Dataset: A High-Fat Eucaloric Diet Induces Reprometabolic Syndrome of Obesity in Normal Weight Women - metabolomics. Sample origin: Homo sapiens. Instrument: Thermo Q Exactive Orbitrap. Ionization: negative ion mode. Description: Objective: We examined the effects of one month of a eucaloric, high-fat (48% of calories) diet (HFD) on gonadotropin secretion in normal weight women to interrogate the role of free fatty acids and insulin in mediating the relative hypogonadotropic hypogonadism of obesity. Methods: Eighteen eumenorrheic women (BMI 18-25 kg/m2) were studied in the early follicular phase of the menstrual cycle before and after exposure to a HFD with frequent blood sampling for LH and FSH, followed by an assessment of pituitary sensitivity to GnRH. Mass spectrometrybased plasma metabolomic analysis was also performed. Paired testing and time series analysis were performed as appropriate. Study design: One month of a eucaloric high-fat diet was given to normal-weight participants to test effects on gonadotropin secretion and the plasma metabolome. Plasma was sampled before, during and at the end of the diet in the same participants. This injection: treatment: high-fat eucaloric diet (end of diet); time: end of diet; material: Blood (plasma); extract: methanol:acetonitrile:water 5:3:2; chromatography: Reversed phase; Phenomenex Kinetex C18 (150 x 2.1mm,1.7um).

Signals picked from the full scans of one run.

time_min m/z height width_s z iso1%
2.84 211.081 5.7e4 2 - -
2.88 593.373 2.6e5 23 - -
2.88 794.572 2.6e5 10 - -
2.88 193.072 2.1e5 15 - -
2.88 403.325 2.1e5 12 - -
2.88 890.465 1.0e5 8 - -
2.88 97.328 9.8e4 30 - -
2.88 141.066 8.8e4 8 - -
2.88 215.009 8.6e4 26 - -
2.88 866.584 3.2e5 15 - -
2.88 415.322 2.3e5 2 - -
2.88 217.073 1.2e5 17 - -
2.88 551.363 1.1e5 9 - -
2.88 688.582 1.1e5 3 - -
2.88 615.361 8.9e4 3 - -
2.88 294.111 8.5e4 5 - -
2.88 168.077 8.1e4 12 - -
2.88 171.138 7.7e4 3 - -
2.88 858.527 7.2e4 3 - -
2.89 135.055 3.2e5 14 - -
2.89 214.109 3.0e5 16 - -
2.89 197.083 2.8e5 7 - -
2.89 160.070 2.5e5 57 - -
2.89 217.084 1.7e5 4 - -
2.89 236.094 1.5e5 5 - -
2.89 290.116 1.3e5 2 - -
2.89 201.097 1.2e5 20 - -
2.89 246.100 1.2e5 20 - -
2.89 137.054 1.1e5 26 - -
2.89 212.057 1.1e5 15 - -
2.89 296.127 1.0e5 9 - -
2.89 162.086 9.7e4 5 - -
2.89 154.040 9.0e4 9 - -
2.89 169.061 1.1e5 4 - -
2.89 106.010 1.0e5 7 - -
2.89 186.041 1.0e5 7 - -
2.89 96.044 9.8e4 5 - -
2.89 258.100 9.5e4 7 - -
2.89 139.061 9.4e4 9 - -
2.89 230.068 8.7e4 6 - -
2.89 185.070 8.5e4 3 - -
2.89 213.097 8.4e4 2 - -
2.89 293.180 8.3e4 6 - -
2.90 751.548 4.0e5 16 - -
2.90 329.288 2.9e5 8 - -
2.90 473.386 2.9e5 7 - -
2.90 614.359 2.6e5 6 - -
2.90 611.330 2.6e5 19 - -
2.90 700.529 2.4e5 6 - -
2.90 392.283 2.3e5 3 - -
2.90 87.839 2.2e5 3 - -
2.90 748.529 2.1e5 12 - -
2.90 378.293 2.0e5 14 - -
2.90 598.371 1.8e5 14 - -
2.90 447.349 1.7e5 7 - -
2.90 778.563 1.6e5 7 - -
2.90 802.561 1.4e5 10 - -
2.90 367.358 1.4e5 5 - -
2.90 594.376 1.4e5 24 - -
2.90 612.386 1.3e5 15 - -
2.90 922.492 1.3e5 12 - -
2.90 657.335 1.1e5 13 - -
2.90 100.003 1.0e5 18 - -
2.90 862.555 9.5e4 2 - -
2.90 277.184 8.9e4 3 - -
2.90 96.066 8.4e4 5 - -
2.90 717.527 8.3e4 4 - -
2.92 219.088 1.7e5 12 - -
2.92 671.351 1.2e5 28 - -
2.92 121.003 1.0e5 3 - -
2.92 84.021 7.9e4 1 - -
2.92 280.095 7.5e4 2 - -
2.92 106.037 3.0e5 2 - -
2.92 597.368 2.9e5 16 - -
2.92 724.529 1.3e5 9 - -
2.92 701.535 1.2e5 11 - -
2.92 101.034 1.1e5 8 - -
2.92 451.325 1.0e5 5 - -
2.92 672.353 9.5e4 3 - -
2.92 201.957 9.2e4 6 - -
2.93 777.563 2.6e5 16 - -
2.93 392.310 2.6e5 42 - -
2.93 587.340 1.4e5 19 - -
2.93 341.270 1.2e5 2 - -
2.93 792.579 1.1e5 11 - -
2.94 389.331 1.3e5 14 - -
2.95 220.084 7.5e4 4 - -
2.95 149.035 7.4e4 3 - -
2.95 208.062 1.3e5 9 - -
2.95 271.095 8.4e4 2 - -
2.95 141.019 7.5e4 2 - -
2.95 189.097 6.8e4 4 - -
2.96 591.464 1.1e5 3 - -
2.96 116.034 8.6e4 5 - -
2.97 612.332 1.6e5 23 - -
2.97 206.068 1.0e5 10 - -
2.98 417.341 4.1e5 4 1 25
2.98 178.061 4.0e5 14 - -
2.98 228.089 4.0e5 10 - -
2.98 241.084 3.8e5 4 - -
2.98 201.078 3.7e5 8 - -
2.98 729.626 3.7e5 2 - -
2.98 834.530 3.6e5 15 1 49
2.98 230.105 3.4e5 6 - -
2.98 241.120 3.2e5 2 - -
2.98 293.127 3.2e5 3 - -
2.98 768.547 3.0e5 13 - -
2.98 222.078 2.9e5 6 - -
2.98 187.098 2.9e5 8 - -
2.98 374.282 2.9e5 2 - -
2.98 730.629 2.9e5 1 - -
2.98 122.071 2.8e5 8 - -
2.98 253.121 2.7e5 3 - -
2.98 280.132 2.6e5 6 - -
2.98 179.057 2.6e5 13 - -
2.98 268.132 2.5e5 4 - -
2.98 226.073 2.4e5 8 - -
2.98 170.071 2.4e5 5 - -
2.98 199.062 2.4e5 7 - -
2.98 202.109 2.4e5 4 - -
2.98 93.044 2.4e5 3 - -
2.98 312.172 2.4e5 29 - -
2.98 276.100 2.3e5 6 - -
2.98 122.054 2.2e5 5 - -
2.98 292.132 2.2e5 2 - -
2.98 178.073 2.2e5 8 - -
2.98 320.271 2.1e5 2 - -
2.98 92.032 2.0e5 7 - -
2.98 87.839 1.9e5 15 - -
2.98 213.078 1.8e5 7 - -
2.98 290.116 1.8e5 6 - -
2.98 199.098 1.8e5 6 - -
2.98 236.094 1.7e5 8 - -
2.98 160.087 1.7e5 6 - -
2.98 242.105 1.7e5 7 - -
2.98 232.084 1.6e5 11 - -
2.98 65.171 1.6e5 1 - -
2.98 280.095 1.5e5 3 - -
2.98 795.575 1.5e5 21 - -
2.98 319.143 1.4e5 14 - -
2.98 211.081 1.4e5 7 - -
2.98 65.059 1.4e5 3 - -
2.98 172.051 1.4e5 9 - -
2.98 277.096 1.3e5 4 - -
2.98 224.069 1.3e5 8 - -
2.98 294.111 1.2e5 5 - -
2.98 185.065 1.2e5 7 - -
2.98 190.109 1.2e5 13 - -
2.99 133.040 3.9e5 16 - -
2.99 176.093 3.7e5 5 - -
2.99 278.116 3.3e5 6 - -
2.99 191.093 3.2e5 16 - -
2.99 203.093 2.7e5 16 - -
2.99 257.115 2.6e5 6 - -
2.99 151.061 2.5e5 11 - -
2.99 152.045 2.4e5 16 - -
2.99 367.297 2.4e5 2 - -
2.99 353.281 2.2e5 2 - -
2.99 249.089 2.1e5 7 - -
2.99 139.050 1.8e5 39 - -
2.99 154.061 1.8e5 16 - -
2.99 151.050 1.7e5 59 - -
2.99 307.143 1.7e5 8 - -
2.99 793.550 1.6e5 4 - -
2.99 495.318 1.5e5 4 - -
2.99 179.093 1.4e5 5 - -
2.99 339.266 1.4e5 3 - -
2.99 509.362 1.4e5 13 - -
2.99 194.049 1.3e5 23 - -
2.99 317.127 1.3e5 3 - -
2.99 94.979 1.3e5 7 - -
2.99 192.088 1.3e5 6 - -
2.99 132.922 1.2e5 8 - -
2.99 84.021 1.2e5 4 - -
2.99 296.127 1.0e5 5 - -
2.99 137.034 3.1e5 63 - -
2.99 140.045 2.7e5 14 - -
2.99 166.061 2.2e5 14 - -
2.99 93.027 2.0e5 4 - -
2.99 84.019 1.7e5 19 - -
2.99 190.061 1.3e5 16 - -
2.99 256.095 1.2e5 8 - -
2.99 123.038 1.1e5 11 - -
2.99 141.029 1.1e5 2 - -
2.99 185.027 1.0e5 11 - -
2.99 573.452 9.2e4 3 - -
3.00 887.559 1.3e5 4 - -
3.00 94.003 3.2e5 5 - -
3.00 131.009 2.1e5 4 - -
3.00 559.471 2.0e5 3 - -
3.00 282.111 1.7e5 7 - -
3.00 176.046 1.5e5 23 - -
3.00 77.013 1.2e5 12 - -
3.01 115.029 3.3e5 8 - -
3.01 242.116 2.8e5 7 - -
3.01 124.014 2.7e5 4 - -
3.01 218.104 2.5e5 7 - -
3.01 123.066 2.5e5 14 - -
3.01 176.082 2.4e5 6 - -
3.01 174.066 2.4e5 39 - -
3.01 226.109 2.4e5 5 - -
3.01 129.045 2.0e5 8 - -
3.01 231.100 1.9e5 10 - -
3.01 269.116 1.9e5 9 - -
3.01 265.121 1.8e5 8 - -
3.01 365.281 1.7e5 3 - -
3.01 174.086 1.6e5 17 - -
3.01 263.105 1.6e5 8 - -
3.01 212.068 1.6e5 3 - -
3.01 134.046 1.4e5 9 - -
3.01 218.068 1.4e5 13 - -
3.01 147.055 1.3e5 16 - -
3.01 240.089 1.3e5 17 - -
3.01 151.070 1.1e5 25 - -
3.01 344.138 1.1e5 5 - -
3.01 185.070 9.9e4 3 - -
3.01 443.357 2.5e5 3 - -
3.01 861.550 1.8e5 17 1 64
3.01 136.014 1.8e5 4 - -
3.01 752.556 1.5e5 4 - -
3.01 521.334 1.4e5 3 - -
3.01 473.364 1.1e5 3 - -
3.02 585.487 4.0e5 2 1 46
3.02 282.236 3.8e5 2 - -
3.02 363.252 3.2e5 4 - -
3.02 381.174 2.9e5 2 - -
3.02 833.619 2.8e5 2 1 55
3.02 128.034 2.3e5 19 - -
3.02 68.062 1.6e5 2 - -
3.02 70.563 1.2e5 2 - -
3.02 171.102 9.9e4 5 - -
3.02 349.236 4.1e5 4 - -
3.02 265.148 3.6e5 35 - -
3.02 317.226 3.4e5 2 - -
3.02 125.034 3.2e5 58 - -
3.02 305.127 2.6e5 4 - -
3.02 400.297 2.6e5 3 - -
3.02 119.043 2.5e5 9 - -
3.02 242.176 2.4e5 3 - -
3.02 379.297 2.3e5 3 - -
3.02 195.067 2.2e5 7 - -
3.02 346.286 2.2e5 2 - -
3.02 393.312 2.1e5 3 - -
3.02 716.524 2.0e5 11 - -
3.02 199.081 1.7e5 13 - -
3.02 418.308 1.7e5 2 - -
3.02 270.111 1.6e5 7 - -
3.02 67.950 1.6e5 4 - -
3.02 207.088 1.4e5 15 - -
3.02 137.939 1.3e5 6 - -
3.02 689.522 1.2e5 1 - -
3.02 432.323 1.1e5 2 - -
3.02 176.065 1.0e5 5 - -
3.02 343.267 9.0e4 2 - -
3.03 254.116 3.2e5 50 - -
3.03 415.308 1.9e5 4 - -
3.03 244.084 1.4e5 46 - -
3.03 217.120 1.1e5 2 - -
3.03 117.027 1.0e5 3 - -
3.03 147.075 1.0e5 5 - -
3.03 206.068 9.9e4 30 - -
3.03 248.080 8.0e4 3 - -
3.03 117.931 1.1e5 6 - -
3.04 591.464 2.1e5 6 - -
3.05 106.036 3.9e5 9 - -
3.05 852.567 1.3e5 11 - -
3.05 876.576 1.2e5 8 - -
3.05 277.096 1.2e5 3 - -
3.05 163.098 7.9e4 2 - -
3.05 209.083 7.3e4 3 - -
3.05 164.057 1.6e5 14 - -
3.05 778.564 1.2e5 11 - -
3.05 160.935 7.4e4 4 - -
3.06 332.138 1.4e5 11 - -
3.06 162.086 1.2e5 40 - -
3.06 449.295 1.1e5 14 - -
3.06 206.076 9.0e4 10 - -
3.06 277.184 8.9e4 10 - -
3.06 124.998 8.4e4 4 - -
3.06 724.529 7.4e4 5 - -
3.06 106.036 4.0e5 3 - -
3.06 389.283 1.6e5 12 - -
3.06 922.491 1.2e5 9 - -
3.06 551.363 1.0e5 4 - -
3.06 110.023 7.5e4 2 - -
3.07 116.924 3.6e5 2 - -
3.07 267.233 2.1e5 2 - -
3.07 535.412 1.1e5 3 - -
3.07 375.269 9.7e4 2 - -
3.09 285.083 1.0e5 18 - -
3.09 119.035 4.0e5 2 - -
3.09 611.384 3.9e5 16 - -
3.09 851.564 3.7e5 9 - -
3.09 597.368 2.8e5 17 1 47
3.09 701.595 2.3e5 16 - -
3.09 362.286 2.2e5 16 - -
3.09 866.583 2.2e5 9 - -
3.09 389.336 2.0e5 11 - -
3.09 671.351 1.9e5 7 - -
3.09 785.671 1.5e5 9 - -
3.09 493.390 1.4e5 5 - -
3.09 389.331 1.2e5 3 - -
3.09 891.596 1.2e5 13 - -
3.09 451.325 1.1e5 8 - -
3.09 816.577 1.1e5 8 - -
3.09 613.560 1.1e5 13 - -
3.09 375.319 1.0e5 8 - -
3.09 688.582 9.5e4 3 - -
3.09 106.070 9.2e4 6 - -
3.09 468.289 8.0e4 2 - -
3.09 389.276 7.5e4 4 - -
3.09 97.328 7.3e4 6 - -
3.10 180.033 2.9e5 25 - -
3.10 534.354 1.9e5 42 - -
3.10 239.060 1.3e5 6 - -
3.10 594.376 1.2e5 16 - -
3.10 115.075 1.0e5 2 - -
3.10 115.039 9.6e4 15 - -
3.10 365.219 9.5e4 11 - -
3.10 100.003 9.5e4 8 - -
3.10 535.405 9.3e4 2 - -
3.10 521.388 8.9e4 2 - -
3.10 116.934 8.9e4 5 - -
3.10 248.080 8.1e4 2 - -
3.10 101.034 7.5e4 7 - -
3.11 687.579 1.5e5 19 - -
3.11 106.028 1.2e5 2 - -
3.11 117.027 7.7e4 6 - -
3.11 702.597 1.3e5 12 - -
3.11 179.093 1.2e5 44 - -
3.11 185.070 1.0e5 6 - -
3.11 77.013 9.3e4 6 - -
3.12 779.571 1.1e5 22 - -
3.12 535.408 8.8e4 7 - -
3.12 351.203 6.7e4 4 - -
3.13 117.931 8.4e4 4 - -
3.14 340.204 1.2e5 24 - -
3.14 124.058 8.3e4 3 - -
3.14 204.052 7.3e4 3 - -
3.14 135.944 2.4e5 41 - -
3.14 886.554 2.3e5 14 1 51
3.14 599.545 1.8e5 3 1 48
3.14 612.386 1.6e5 21 - -
3.14 389.330 1.1e5 3 - -
3.14 213.097 8.6e4 2 - -
3.15 309.122 7.7e4 2 - -
3.15 231.089 7.3e4 4 - -
3.16 657.336 1.1e5 9 - -
3.16 294.111 1.1e5 9 - -
3.16 238.093 1.1e5 9 - -
3.16 318.122 1.0e5 4 - -
3.16 241.217 1.0e5 16 - -
3.16 256.132 8.8e4 4 - -
3.16 106.047 7.1e4 2 - -
3.16 73.028 6.2e4 6 - -
3.16 168.077 6.6e4 4 - -
3.17 425.364 1.6e5 4 - -
3.17 106.028 9.8e4 3 - -
3.17 140.024 9.2e4 10 - -
3.18 293.180 7.0e4 2 - -
3.18 211.081 9.3e4 5 - -
3.18 80.000 8.0e4 3 - -
3.18 163.098 7.7e4 9 - -
3.18 148.087 7.5e4 2 - -
3.18 66.016 6.6e4 2 - -
3.19 110.043 2.0e5 32 - -
3.19 147.075 8.8e4 9 - -
3.19 258.100 8.2e4 4 - -
3.19 185.027 6.9e4 6 - -
3.21 248.080 9.7e4 4 - -
3.21 599.544 1.7e5 3 - -
3.21 315.254 9.7e4 2 - -
3.21 115.075 7.6e4 5 - -
3.22 215.093 1.0e5 22 - -
3.22 876.576 8.3e4 2 - -
3.22 180.041 6.2e4 4 - -
3.22 298.156 6.9e4 3 - -
3.23 246.100 1.2e5 18 - -
3.23 106.051 9.0e4 6 - -
3.23 133.943 7.4e4 4 - -
3.23 295.143 6.0e4 3 - -
3.24 158.054 3.2e5 34 - -
3.24 253.096 1.7e5 8 - -
3.24 203.057 1.6e5 38 - -
3.24 319.143 1.4e5 20 - -
3.24 145.038 1.4e5 36 - -
3.24 206.076 1.3e5 9 - -
3.24 192.088 1.2e5 24 - -
3.24 273.111 1.1e5 6 - -
3.24 204.052 1.0e5 10 - -
3.24 239.060 8.9e4 6 - -
3.24 259.095 8.6e4 11 - -
3.24 151.025 8.0e4 6 - -
3.24 149.035 7.2e4 8 - -
3.24 112.014 6.8e4 2 - -
3.25 219.088 1.4e5 25 - -
3.25 140.939 8.2e4 3 - -
3.26 453.271 8.5e4 2 - -
3.26 116.893 8.0e4 6 - -
3.27 284.127 1.1e5 34 - -
